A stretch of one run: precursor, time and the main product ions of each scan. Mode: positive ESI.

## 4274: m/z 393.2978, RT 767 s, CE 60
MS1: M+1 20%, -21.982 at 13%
> 50 %: m/z 393.297
4–15 %: m/z 57.071 / 376.259 / 68.077 / 65.952

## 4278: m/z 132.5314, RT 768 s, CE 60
> 50 %: m/z 98.008 / 89.003 / 117.960
15–50 %: m/z 118.968 / 73.029
4–15 %: m/z 115.964 / 97.010 / 59.931 / 88.005 / 107.013 / 99.006 / 112.018 / 116.972 / 119.958 / 100.014 / 58.066 / 91.055
≤ 4 %: m/z 57.936 / 104.952 / 86.097 / 90.002 / 76.934

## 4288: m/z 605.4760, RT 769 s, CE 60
> 50 %: m/z 333.240 / 79.055 / 91.054 / 548.247 / 81.071 / 517.247 / 214.903 / 95.086
15–50 %: m/z 233.154

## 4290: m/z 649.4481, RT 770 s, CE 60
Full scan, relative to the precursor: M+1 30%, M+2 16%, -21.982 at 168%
> 50 %: m/z 649.448
15–50 %: m/z 381.388 / 400.159 / 367.806
4–15 %: m/z 61.063

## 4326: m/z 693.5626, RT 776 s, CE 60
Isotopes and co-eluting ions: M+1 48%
> 50 %: m/z 693.568
4–15 %: m/z 353.268 / 59.050 / 649.425 / 192.038

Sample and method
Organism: Rattus norvegicus
MS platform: Thermo Q Exactive Orbitrap
Sample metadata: material: feces; time: 2 weeks; treatment: normal saline (CCl4 model control); health: CCl4-induced liver fibrosis; chromatography: Reversed phase; ACQUITY UPLC HSS T3 (100 x 2.1mm, 1.8um); concentration: 0.90%
Title: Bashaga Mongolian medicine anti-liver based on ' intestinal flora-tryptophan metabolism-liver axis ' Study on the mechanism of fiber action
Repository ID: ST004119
